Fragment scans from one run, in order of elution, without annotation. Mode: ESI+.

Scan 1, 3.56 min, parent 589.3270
Masse 59.063, Int. 10
Masse 211.070, Int. 1
Masse 281.247, Int. 1
Masse 299.251, Int. 1
Masse 310.294, Int. 1
Masse 317.179, Int. 1
Masse 335.217, Int. 1
Masse 531.267, Int. 1
Masse 536.434, Int. 1
Masse 553.417, Int. 1
Masse 571.405, Int. 1
Masse 571.463, Int. 1
Masse 571.507, Int. 1
Masse 572.333, Int. 1
Masse 572.427, Int. 1
Masse 572.493, Int. 1
Masse 587.456, Int. 1
Masse 589.327, Int. 100

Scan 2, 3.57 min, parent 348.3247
Masse 86.099, Int. 4
Masse 112.076, Int. 2
Masse 113.061, Int. 4
Masse 174.993, Int. 2
Masse 176.992, Int. 2
Masse 182.149, Int. 2
Masse 239.231, Int. 2
Masse 239.244, Int. 2
Masse 281.247, Int. 4
Masse 313.159, Int. 2
Masse 313.276, Int. 11
Masse 330.993, Int. 3
Masse 331.005, Int. 7
Masse 331.174, Int. 2
Masse 331.219, Int. 2
Masse 331.241, Int. 2
Masse 331.285, Int. 13
Masse 348.328, Int. 100

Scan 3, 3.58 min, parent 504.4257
Masse 59.063, Int. 4
Masse 149.025, Int. 4
Masse 164.085, Int. 3
Masse 165.092, Int. 4
Masse 205.126, Int. 1
Masse 231.120, Int. 1
Masse 313.271, Int. 2
Masse 327.292, Int. 2
Masse 384.243, Int. 1
Masse 391.287, Int. 4
Masse 428.366, Int. 100
Masse 446.376, Int. 58
Masse 469.351, Int. 11
Masse 486.411, Int. 1
Masse 487.290, Int. 1
Masse 487.362, Int. 2
Masse 504.428, Int. 63

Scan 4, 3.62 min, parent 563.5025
Masse 59.065, Int. 7
Masse 145.102, Int. 11
Masse 173.077, Int. 16
Masse 177.169, Int. 9
Masse 285.152, Int. 12
Masse 285.168, Int. 23
Masse 285.186, Int. 8
Masse 317.211, Int. 4
Masse 339.228, Int. 17
Masse 527.457, Int. 32
Masse 527.495, Int. 79
Masse 545.455, Int. 22
Masse 545.496, Int. 100
Masse 545.513, Int. 17
Masse 545.534, Int. 17
Masse 546.462, Int. 6

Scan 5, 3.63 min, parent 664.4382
Masse 161.132, Int. 22
Masse 201.134, Int. 2
Masse 229.125, Int. 3
Masse 255.145, Int. 4
Masse 265.247, Int. 5
Masse 267.144, Int. 4
Masse 283.136, Int. 5
Masse 283.260, Int. 4
Masse 301.142, Int. 7
Masse 301.159, Int. 3
Masse 329.142, Int. 4
Masse 347.144, Int. 15
Masse 365.150, Int. 3
Masse 405.258, Int. 5
Masse 453.372, Int. 3
Masse 629.410, Int. 73
Masse 647.414, Int. 3
Masse 664.448, Int. 100

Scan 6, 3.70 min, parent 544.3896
Masse 59.063, Int. 6
Masse 88.110, Int. 33
Masse 154.119, Int. 10
Masse 463.423, Int. 14
Masse 473.433, Int. 18
Masse 484.143, Int. 7
Masse 491.419, Int. 7
Masse 509.302, Int. 4
Masse 544.385, Int. 100

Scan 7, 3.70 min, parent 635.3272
Masse 59.063, Int. 1
Masse 163.111, Int. 3
Masse 219.173, Int. 5
Masse 223.050, Int. 2
Masse 241.199, Int. 1
Masse 243.165, Int. 1
Masse 271.202, Int. 3
Masse 279.117, Int. 3
Masse 305.029, Int. 1
Masse 335.174, Int. 2
Masse 361.092, Int. 1
Masse 361.109, Int. 1
Masse 411.078, Int. 1
Masse 467.143, Int. 7
Masse 523.195, Int. 14
Masse 549.272, Int. 2
Masse 579.259, Int. 19
Masse 635.329, Int. 100

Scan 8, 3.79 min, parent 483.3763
Masse 89.060, Int. 7
Masse 133.085, Int. 10
Masse 155.097, Int. 1
Masse 177.112, Int. 7
Masse 199.125, Int. 2
Masse 221.139, Int. 3
Masse 309.189, Int. 2
Masse 340.208, Int. 8
Masse 341.338, Int. 1
Masse 348.720, Int. 2
Masse 353.211, Int. 2
Masse 385.370, Int. 2
Masse 415.249, Int. 3
Masse 459.281, Int. 3
Masse 466.345, Int. 6
Masse 474.863, Int. 55
Masse 475.368, Int. 1
Masse 483.372, Int. 100

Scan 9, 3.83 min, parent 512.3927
Masse 177.089, Int. 13
Masse 317.317, Int. 13
Masse 327.201, Int. 29
Masse 333.323, Int. 11
Masse 335.329, Int. 12
Masse 361.324, Int. 11
Masse 379.362, Int. 46
Masse 389.344, Int. 13
Masse 403.354, Int. 13
Masse 407.354, Int. 14
Masse 421.368, Int. 100
Masse 431.354, Int. 16
Masse 433.374, Int. 11
Masse 445.359, Int. 10
Masse 449.359, Int. 42
Masse 467.372, Int. 40
Masse 477.361, Int. 80
Masse 495.361, Int. 66

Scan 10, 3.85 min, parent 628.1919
Masse 73.049, Int. 2
Masse 149.043, Int. 1
Masse 207.032, Int. 6
Masse 223.062, Int. 25
Masse 241.075, Int. 4
Masse 266.999, Int. 15
Masse 281.050, Int. 18
Masse 297.084, Int. 8
Masse 341.017, Int. 18
Masse 355.069, Int. 87
Masse 371.101, Int. 100
Masse 389.112, Int. 3
Masse 429.089, Int. 15
Masse 445.120, Int. 28
Masse 577.138, Int. 1
Masse 593.158, Int. 10
Masse 611.168, Int. 6
Masse 628.192, Int. 88

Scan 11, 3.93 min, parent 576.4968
Masse 95.087, Int. 2
Masse 123.116, Int. 2
Masse 137.132, Int. 2
Masse 173.130, Int. 2
Masse 209.152, Int. 2
Masse 223.170, Int. 2
Masse 243.210, Int. 1
Masse 261.221, Int. 2
Masse 279.231, Int. 52
Masse 319.258, Int. 1
Masse 375.328, Int. 2
Masse 417.367, Int. 1
Masse 447.349, Int. 3
Masse 475.380, Int. 2
Masse 523.448, Int. 4
Masse 541.460, Int. 12
Masse 559.471, Int. 93
Masse 576.494, Int. 100

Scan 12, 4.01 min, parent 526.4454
Masse 88.113, Int. 29
Masse 102.130, Int. 2
Masse 327.209, Int. 1
Masse 413.270, Int. 1
Masse 459.376, Int. 4
Masse 473.414, Int. 2
Masse 473.429, Int. 4
Masse 473.462, Int. 1
Masse 485.354, Int. 2
Masse 491.421, Int. 2
Masse 491.455, Int. 14
Masse 508.372, Int. 2
Masse 509.197, Int. 1
Masse 509.372, Int. 1
Masse 509.392, Int. 1
Masse 509.435, Int. 1
Masse 509.461, Int. 3
Masse 526.444, Int. 100

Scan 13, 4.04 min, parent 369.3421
Masse 59.064, Int. 6
Masse 85.069, Int. 3
Masse 88.113, Int. 6
Masse 89.116, Int. 5
Masse 113.064, Int. 2
Masse 121.106, Int. 2
Masse 128.952, Int. 2
Masse 183.074, Int. 2
Masse 266.981, Int. 4
Masse 267.273, Int. 3
Masse 301.141, Int. 9
Masse 308.993, Int. 3
Masse 309.059, Int. 5
Masse 319.298, Int. 2
Masse 324.327, Int. 100
Masse 327.264, Int. 2
Masse 327.287, Int. 4
Masse 327.295, Int. 3

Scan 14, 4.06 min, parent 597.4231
Masse 59.063, Int. 1
Masse 219.170, Int. 1
Masse 263.234, Int. 1
Masse 279.234, Int. 1
Masse 281.243, Int. 1
Masse 317.181, Int. 4
Masse 319.196, Int. 3
Masse 319.231, Int. 1
Masse 477.357, Int. 1
Masse 516.492, Int. 2
Masse 526.459, Int. 2
Masse 534.493, Int. 2
Masse 544.481, Int. 6
Masse 562.488, Int. 24
Masse 579.455, Int. 1
Masse 579.518, Int. 1
Masse 580.505, Int. 10
Masse 597.427, Int. 100

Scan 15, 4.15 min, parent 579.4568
Masse 301.140, Int. 45
Masse 515.479, Int. 1
Masse 525.465, Int. 1
Masse 526.472, Int. 1
Masse 543.477, Int. 4
Masse 544.479, Int. 5
Masse 561.486, Int. 8
Masse 562.489, Int. 16
Masse 577.616, Int. 1
Masse 579.458, Int. 100

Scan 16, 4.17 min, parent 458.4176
Masse 88.112, Int. 87
Masse 123.123, Int. 2
Masse 173.044, Int. 2
Masse 175.152, Int. 2
Masse 179.148, Int. 3
Masse 315.185, Int. 11
Masse 377.298, Int. 9
Masse 391.372, Int. 6
Masse 398.298, Int. 26
Masse 400.326, Int. 3
Masse 423.353, Int. 5
Masse 423.394, Int. 10
Masse 441.292, Int. 2
Masse 441.313, Int. 5
Masse 441.343, Int. 6
Masse 441.370, Int. 6
Masse 441.393, Int. 2
Masse 458.421, Int. 100

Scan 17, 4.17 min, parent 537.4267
Masse 59.063, Int. 9
Masse 146.156, Int. 2
Masse 327.967, Int. 3
Masse 337.193, Int. 5
Masse 477.333, Int. 7
Masse 501.464, Int. 6
Masse 519.426, Int. 3
Masse 537.427, Int. 100

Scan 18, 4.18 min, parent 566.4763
Masse 59.073, Int. 1
Masse 81.071, Int. 2
Masse 88.112, Int. 4
Masse 109.103, Int. 1
Masse 135.115, Int. 2
Masse 147.119, Int. 4
Masse 151.146, Int. 2
Masse 161.133, Int. 3
Masse 233.217, Int. 4
Masse 243.205, Int. 3
Masse 293.216, Int. 5
Masse 311.308, Int. 3
Masse 369.350, Int. 100
Masse 531.438, Int. 3
Masse 548.371, Int. 4
Masse 549.408, Int. 2
Masse 549.471, Int. 4
Masse 566.477, Int. 50

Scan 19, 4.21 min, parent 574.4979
Masse 149.022, Int. 34
Masse 205.085, Int. 26
Masse 241.218, Int. 2
Masse 269.249, Int. 2
Masse 279.159, Int. 69
Masse 283.260, Int. 2
Masse 296.185, Int. 2
Masse 297.278, Int. 3
Masse 325.314, Int. 3
Masse 359.289, Int. 2
Masse 401.410, Int. 8
Masse 419.423, Int. 32
Masse 437.434, Int. 76
Masse 465.430, Int. 37
Masse 521.453, Int. 13
Masse 539.465, Int. 35
Masse 557.471, Int. 100
Masse 574.493, Int. 65

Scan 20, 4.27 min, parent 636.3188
Masse 563.233, Int. 3
Masse 589.285, Int. 10
Masse 619.293, Int. 100
Masse 636.319, Int. 14

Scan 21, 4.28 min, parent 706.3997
Masse 88.112, Int. 15
Masse 184.073, Int. 5
Masse 301.147, Int. 1
Masse 413.266, Int. 3
Masse 414.292, Int. 1
Masse 427.290, Int. 1
Masse 428.278, Int. 3
Masse 643.407, Int. 1
Masse 646.296, Int. 1
Masse 646.349, Int. 1
Masse 648.491, Int. 2
Masse 648.514, Int. 2
Masse 671.403, Int. 3
Masse 688.417, Int. 1
Masse 689.383, Int. 1
Masse 689.435, Int. 5
Masse 689.562, Int. 1
Masse 706.399, Int. 100

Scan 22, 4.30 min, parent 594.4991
Masse 119.085, Int. 23
Masse 263.236, Int. 3
Masse 279.233, Int. 12
Masse 281.255, Int. 2
Masse 297.241, Int. 2
Masse 405.371, Int. 3
Masse 439.290, Int. 2
Masse 443.320, Int. 7
Masse 457.296, Int. 2
Masse 495.464, Int. 2
Masse 505.450, Int. 2
Masse 513.481, Int. 2
Masse 523.451, Int. 15
Masse 541.460, Int. 38
Masse 559.472, Int. 48
Masse 577.388, Int. 100
Masse 577.483, Int. 31
Masse 594.505, Int. 38

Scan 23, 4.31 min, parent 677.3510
Masse 59.063, Int. 5
Masse 184.071, Int. 3
Masse 319.191, Int. 1
Masse 399.306, Int. 1
Masse 543.375, Int. 3
Masse 558.169, Int. 3
Masse 579.532, Int. 10
Masse 615.205, Int. 1
Masse 616.178, Int. 5
Masse 617.180, Int. 100
Masse 617.372, Int. 1
Masse 617.404, Int. 8
Masse 617.441, Int. 15
Masse 619.161, Int. 1
Masse 619.388, Int. 3
Masse 619.430, Int. 1
Masse 641.492, Int. 2
Masse 677.352, Int. 59

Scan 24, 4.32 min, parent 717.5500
Masse 149.023, Int. 1
Masse 184.074, Int. 23
Masse 327.237, Int. 1
Masse 327.290, Int. 1
Masse 391.288, Int. 1
Masse 392.283, Int. 2
Masse 463.331, Int. 18
Masse 597.411, Int. 1
Masse 616.155, Int. 1
Masse 619.405, Int. 1
Masse 621.423, Int. 1
Masse 657.180, Int. 1
Masse 657.439, Int. 1
Masse 682.516, Int. 1
Masse 699.544, Int. 5
Masse 700.571, Int. 1
Masse 715.313, Int. 1
Masse 717.554, Int. 100

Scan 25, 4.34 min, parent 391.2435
Masse 57.072, Int. 2
Masse 71.087, Int. 3
Masse 113.133, Int. 3
Masse 121.028, Int. 2
Masse 149.023, Int. 100
Masse 167.033, Int. 15
Masse 261.146, Int. 3
Masse 279.159, Int. 9

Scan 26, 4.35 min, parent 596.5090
Masse 89.060, Int. 2
Masse 133.086, Int. 3
Masse 177.114, Int. 2
Masse 221.136, Int. 1
Masse 263.239, Int. 1
Masse 299.261, Int. 1
Masse 327.199, Int. 3
Masse 341.340, Int. 1
Masse 385.363, Int. 1
Masse 491.418, Int. 1
Masse 515.483, Int. 3
Masse 525.468, Int. 2
Masse 535.459, Int. 1
Masse 543.479, Int. 10
Masse 561.486, Int. 15
Masse 579.485, Int. 44
Masse 594.613, Int. 1
Masse 596.509, Int. 100

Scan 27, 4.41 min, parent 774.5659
Masse 184.074, Int. 14
Masse 756.552, Int. 47
Masse 774.558, Int. 100

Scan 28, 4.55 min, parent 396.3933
Masse 59.063, Int. 86
Masse 71.092, Int. 1
Masse 81.073, Int. 1
Masse 118.042, Int. 2
Masse 118.089, Int. 3
Masse 118.122, Int. 7
Masse 121.101, Int. 1
Masse 137.127, Int. 2
Masse 158.117, Int. 1
Masse 295.198, Int. 2
Masse 338.346, Int. 7
Masse 355.205, Int. 3
Masse 361.356, Int. 2
Masse 379.331, Int. 5
Masse 379.348, Int. 8
Masse 379.362, Int. 1
Masse 396.396, Int. 100

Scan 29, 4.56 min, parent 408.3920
Masse 57.073, Int. 2
Masse 59.063, Int. 1
Masse 71.088, Int. 3
Masse 113.132, Int. 3
Masse 121.028, Int. 2
Masse 149.023, Int. 100
Masse 167.033, Int. 13
Masse 261.148, Int. 3
Masse 279.158, Int. 9
Masse 391.284, Int. 61
Masse 408.392, Int. 3

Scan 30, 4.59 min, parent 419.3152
Masse 57.072, Int. 4
Masse 71.087, Int. 11
Masse 85.102, Int. 7
Masse 121.027, Int. 1
Masse 127.147, Int. 11
Masse 147.028, Int. 1
Masse 149.022, Int. 50
Masse 167.032, Int. 5
Masse 230.002, Int. 2
Masse 231.008, Int. 2
Masse 275.164, Int. 15
Masse 281.117, Int. 3
Masse 293.175, Int. 12
Masse 306.033, Int. 1
Masse 307.040, Int. 1
Masse 337.186, Int. 2
Masse 363.101, Int. 4
Masse 419.313, Int. 100

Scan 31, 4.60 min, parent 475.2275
Masse 147.020, Int. 7
Masse 148.022, Int. 3
Masse 149.025, Int. 3
Masse 165.029, Int. 2
Masse 210.991, Int. 2
Masse 229.002, Int. 2
Masse 271.208, Int. 2
Masse 279.113, Int. 2
Masse 306.037, Int. 2
Masse 335.180, Int. 3
Masse 362.104, Int. 2
Masse 363.095, Int. 2
Masse 363.110, Int. 3
Masse 417.158, Int. 7
Masse 418.163, Int. 29
Masse 418.263, Int. 2
Masse 419.165, Int. 100
Masse 475.225, Int. 75

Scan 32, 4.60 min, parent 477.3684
Masse 59.062, Int. 2
Masse 147.116, Int. 2
Masse 159.079, Int. 2
Masse 193.042, Int. 2
Masse 213.161, Int. 3
Masse 215.143, Int. 8
Masse 223.051, Int. 15
Masse 241.061, Int. 1
Masse 243.174, Int. 3
Masse 271.205, Int. 16
Masse 279.115, Int. 26
Masse 281.130, Int. 2
Masse 297.126, Int. 1
Masse 305.034, Int. 13
Masse 335.176, Int. 48
Masse 361.097, Int. 34
Masse 417.158, Int. 100
Masse 477.372, Int. 8

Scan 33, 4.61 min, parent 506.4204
Masse 88.113, Int. 53
Masse 147.016, Int. 1
Masse 171.141, Int. 1
Masse 240.239, Int. 2
Masse 321.016, Int. 2
Masse 321.035, Int. 4
Masse 321.132, Int. 7
Masse 337.277, Int. 3
Masse 377.085, Int. 22
Masse 377.103, Int. 13
Masse 386.296, Int. 6
Masse 433.158, Int. 34
Masse 453.226, Int. 5
Masse 488.357, Int. 12
Masse 489.211, Int. 52
Masse 489.320, Int. 13
Masse 489.424, Int. 1
Masse 506.422, Int. 100

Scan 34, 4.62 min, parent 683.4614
Masse 59.063, Int. 4
Masse 279.115, Int. 2
Masse 280.120, Int. 1
Masse 335.178, Int. 1
Masse 336.185, Int. 2
Masse 454.120, Int. 3
Masse 455.138, Int. 2
Masse 509.184, Int. 2
Masse 510.192, Int. 10
Masse 511.191, Int. 15
Masse 566.240, Int. 3
Masse 567.254, Int. 11
Masse 621.310, Int. 5
Masse 622.314, Int. 14
Masse 623.317, Int. 100
Masse 624.332, Int. 1
Masse 643.291, Int. 3
Masse 683.465, Int. 96

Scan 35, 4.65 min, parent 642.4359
Masse 119.087, Int. 1
Masse 239.237, Int. 2
Masse 280.118, Int. 1
Masse 337.181, Int. 1
Masse 385.294, Int. 4
Masse 456.130, Int. 3
Masse 457.128, Int. 1
Masse 487.345, Int. 2
Masse 505.352, Int. 7
Masse 511.194, Int. 3
Masse 512.198, Int. 9
Masse 513.198, Int. 10
Masse 568.261, Int. 5
Masse 569.261, Int. 11
Masse 624.324, Int. 4
Masse 625.323, Int. 100
Masse 625.408, Int. 11
Masse 642.437, Int. 8

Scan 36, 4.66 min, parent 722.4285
Masse 101.108, Int. 1
Masse 102.128, Int. 32
Masse 335.178, Int. 1
Masse 433.155, Int. 1
Masse 453.125, Int. 2
Masse 509.184, Int. 7
Masse 565.249, Int. 6
Masse 621.311, Int. 98
Masse 720.122, Int. 1
Masse 722.426, Int. 100

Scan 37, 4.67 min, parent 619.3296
Masse 295.093, Int. 8
Masse 339.260, Int. 100
Masse 456.344, Int. 19
Masse 584.497, Int. 44
Masse 601.544, Int. 22

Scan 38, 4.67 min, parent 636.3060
Masse 335.188, Int. 7
Masse 509.171, Int. 5
Masse 509.192, Int. 29
Masse 621.260, Int. 15
Masse 621.275, Int. 5
Masse 621.319, Int. 100
Masse 636.309, Int. 46

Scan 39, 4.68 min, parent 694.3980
Masse 74.098, Int. 10
Masse 184.074, Int. 1
Masse 509.189, Int. 1
Masse 565.254, Int. 1
Masse 579.534, Int. 17
Masse 621.308, Int. 4
Masse 622.312, Int. 1
Masse 692.167, Int. 1
Masse 694.400, Int. 100

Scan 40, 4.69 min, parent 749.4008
Masse 87.056, Int. 10
Masse 128.119, Int. 2
Masse 128.953, Int. 1
Masse 129.064, Int. 2
Masse 129.102, Int. 53
Masse 129.137, Int. 1
Masse 184.075, Int. 7
Masse 185.076, Int. 1
Masse 565.253, Int. 2
Masse 621.312, Int. 8
Masse 622.298, Int. 1
Masse 643.295, Int. 23
Masse 708.205, Int. 1
Masse 708.239, Int. 3
Masse 708.256, Int. 1
Masse 714.567, Int. 1
Masse 719.299, Int. 2
Masse 749.404, Int. 100

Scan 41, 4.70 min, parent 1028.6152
Masse 391.287, Int. 2
Masse 509.187, Int. 4
Masse 565.248, Int. 6
Masse 621.311, Int. 100
Masse 638.338, Int. 41
Masse 1028.615, Int. 17

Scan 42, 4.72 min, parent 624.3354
Masse 223.049, Int. 6
Masse 224.056, Int. 8
Masse 225.058, Int. 6
Masse 272.211, Int. 9
Masse 273.212, Int. 6
Masse 280.116, Int. 10
Masse 281.124, Int. 7
Masse 336.183, Int. 10
Masse 337.183, Int. 9
Masse 338.186, Int. 6
Masse 454.129, Int. 7
Masse 455.131, Int. 18
Masse 456.131, Int. 17
Masse 510.190, Int. 15
Masse 511.187, Int. 66
Masse 512.191, Int. 100
Masse 567.251, Int. 25
Masse 568.258, Int. 91

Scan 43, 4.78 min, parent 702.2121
Masse 184.074, Int. 2
Masse 207.032, Int. 2
Masse 223.063, Int. 9
Masse 266.999, Int. 6
Masse 281.051, Int. 9
Masse 297.082, Int. 6
Masse 315.095, Int. 2
Masse 341.019, Int. 15
Masse 355.071, Int. 36
Masse 371.102, Int. 41
Masse 429.090, Int. 27
Masse 445.121, Int. 30
Masse 519.143, Int. 2
Masse 643.293, Int. 11
Masse 644.297, Int. 13
Masse 667.174, Int. 11
Masse 685.191, Int. 2
Masse 702.213, Int. 100

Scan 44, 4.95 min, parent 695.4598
Masse 71.060, Int. 6
Masse 74.097, Int. 2
Masse 416.282, Int. 1
Masse 417.362, Int. 1
Masse 573.162, Int. 2
Masse 580.537, Int. 79
Masse 635.310, Int. 2
Masse 678.508, Int. 3
Masse 695.462, Int. 100

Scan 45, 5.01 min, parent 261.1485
Masse 54.990, Int. 7
Masse 59.061, Int. 7
Masse 98.977, Int. 100
Masse 99.979, Int. 16
Masse 116.990, Int. 8
Masse 138.966, Int. 9
Masse 140.000, Int. 25
Masse 141.003, Int. 26
Masse 141.017, Int. 7
Masse 158.995, Int. 21
Masse 159.036, Int. 21
Masse 160.000, Int. 24
Masse 160.030, Int. 19
Masse 164.109, Int. 2
Masse 201.059, Int. 37
Masse 220.105, Int. 9
Masse 226.172, Int. 6
Masse 261.152, Int. 57

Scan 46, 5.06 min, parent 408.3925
Masse 57.072, Int. 2
Masse 59.061, Int. 2
Masse 71.088, Int. 3
Masse 113.133, Int. 5
Masse 121.033, Int. 2
Masse 149.024, Int. 100
Masse 162.947, Int. 3
Masse 167.033, Int. 17
Masse 261.146, Int. 5
Masse 279.163, Int. 11
Masse 348.739, Int. 3
Masse 348.757, Int. 1
Masse 357.244, Int. 2
Masse 357.751, Int. 8
Masse 357.800, Int. 2
Masse 390.055, Int. 3
Masse 391.284, Int. 71

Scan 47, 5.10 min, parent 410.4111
Masse 59.062, Int. 86
Masse 109.063, Int. 4
Masse 132.110, Int. 5
Masse 132.136, Int. 28
Masse 149.022, Int. 81
Masse 150.029, Int. 88
Masse 151.026, Int. 52
Masse 167.027, Int. 5
Masse 168.036, Int. 39
Masse 184.087, Int. 16
Masse 262.987, Int. 20
Masse 280.169, Int. 7
Masse 327.171, Int. 15
Masse 380.286, Int. 63
Masse 393.294, Int. 100
Masse 393.354, Int. 16
Masse 393.375, Int. 24

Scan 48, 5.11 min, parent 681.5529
Masse 433.152, Int. 1
Masse 468.471, Int. 1
Masse 468.488, Int. 1
Masse 474.474, Int. 2
Masse 492.472, Int. 2
Masse 498.484, Int. 12
Masse 509.184, Int. 1
Masse 621.316, Int. 6
Masse 622.311, Int. 1
Masse 622.477, Int. 27
Masse 639.319, Int. 1
Masse 664.458, Int. 1
Masse 679.367, Int. 1
Masse 681.551, Int. 100

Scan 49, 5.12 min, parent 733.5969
Masse 184.073, Int. 25
Masse 657.533, Int. 1
Masse 675.542, Int. 100
Masse 733.595, Int. 20

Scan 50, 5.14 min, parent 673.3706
Masse 59.062, Int. 31
Masse 184.072, Int. 100
Masse 301.143, Int. 37
Masse 548.025, Int. 10
Masse 638.160, Int. 22

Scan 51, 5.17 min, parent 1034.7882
Masse 104.106, Int. 3
Masse 413.267, Int. 18
Masse 414.273, Int. 15
Masse 514.448, Int. 8
Masse 515.441, Int. 3
Masse 638.454, Int. 17
Masse 643.283, Int. 33
Masse 644.266, Int. 6
Masse 644.295, Int. 34
Masse 697.524, Int. 100
Masse 698.532, Int. 3
Masse 747.531, Int. 4
Masse 856.574, Int. 4
Masse 974.603, Int. 5
Masse 1004.030, Int. 6
Masse 1004.981, Int. 4
Masse 1014.795, Int. 4
Masse 1034.796, Int. 78

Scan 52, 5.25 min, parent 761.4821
Masse 184.073, Int. 18
Masse 185.075, Int. 5
Masse 186.077, Int. 2
Masse 219.173, Int. 18
Masse 444.220, Int. 1
Masse 526.290, Int. 1
Masse 540.466, Int. 1
Masse 576.264, Int. 1
Masse 632.328, Int. 5
Masse 664.462, Int. 3
Masse 688.396, Int. 5
Masse 701.338, Int. 1
Masse 701.985, Int. 2
Masse 702.564, Int. 17
Masse 703.566, Int. 100
Masse 723.539, Int. 10
Masse 731.522, Int. 4
Masse 744.458, Int. 4

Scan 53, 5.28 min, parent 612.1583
Masse 190.998, Int. 2
Masse 207.028, Int. 12
Masse 222.104, Int. 2
Masse 223.060, Int. 15
Masse 223.076, Int. 3
Masse 266.993, Int. 5
Masse 267.004, Int. 7
Masse 281.049, Int. 68
Masse 297.081, Int. 49
Masse 297.106, Int. 1
Masse 299.057, Int. 7
Masse 355.070, Int. 84
Masse 371.096, Int. 6
Masse 371.114, Int. 3
Masse 373.078, Int. 11
Masse 595.137, Int. 28
Masse 595.325, Int. 9
Masse 612.165, Int. 100

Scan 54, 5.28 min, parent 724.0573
Masse 146.980, Int. 3
Masse 500.485, Int. 4
Masse 518.492, Int. 2
Masse 519.486, Int. 2
Masse 540.474, Int. 78
Masse 541.478, Int. 38
Masse 664.466, Int. 100
Masse 665.471, Int. 68

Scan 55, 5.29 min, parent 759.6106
Masse 184.073, Int. 22
Masse 683.551, Int. 1
Masse 701.560, Int. 100
Masse 759.608, Int. 24

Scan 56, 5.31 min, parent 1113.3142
Masse 540.482, Int. 3
Masse 664.464, Int. 10
Masse 665.462, Int. 2
Masse 666.473, Int. 2
Masse 723.543, Int. 55
Masse 724.542, Int. 23
Masse 725.532, Int. 2
Masse 725.553, Int. 3
Masse 800.506, Int. 2
Masse 802.509, Int. 3
Masse 985.589, Int. 2
Masse 1052.728, Int. 1
Masse 1053.767, Int. 1
Masse 1082.299, Int. 15
Masse 1082.345, Int. 6
Masse 1083.282, Int. 1
Masse 1096.703, Int. 2
Masse 1113.303, Int. 100

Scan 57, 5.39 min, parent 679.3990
Masse 59.062, Int. 30
Masse 184.073, Int. 100
Masse 185.076, Int. 29
Masse 186.077, Int. 14
Masse 621.349, Int. 15

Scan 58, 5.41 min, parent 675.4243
Masse 184.073, Int. 35
Masse 617.178, Int. 1
Masse 657.540, Int. 2
Masse 675.423, Int. 100

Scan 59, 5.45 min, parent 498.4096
Masse 123.076, Int. 2
Masse 137.096, Int. 4
Masse 149.097, Int. 2
Masse 165.090, Int. 92
Masse 193.086, Int. 34
Masse 211.098, Int. 40
Masse 372.977, Int. 16
Masse 407.371, Int. 2
Masse 431.404, Int. 6
Masse 449.394, Int. 5
Masse 463.379, Int. 100
Masse 463.426, Int. 2
Masse 463.452, Int. 5
Masse 463.970, Int. 2
Masse 481.371, Int. 2
Masse 481.408, Int. 15
Masse 481.444, Int. 5
Masse 498.414, Int. 73

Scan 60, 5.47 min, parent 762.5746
Masse 184.072, Int. 16
Masse 704.521, Int. 100
Masse 704.604, Int. 2
Masse 711.541, Int. 1
Masse 745.548, Int. 1
Masse 762.583, Int. 66

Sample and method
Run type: pooled QC
Method: reversed-phase LC-MS positive mode QTOF
Title: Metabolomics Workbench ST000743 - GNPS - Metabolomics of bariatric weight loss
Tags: Metabolomics Workbench, ST000743, MS analysis
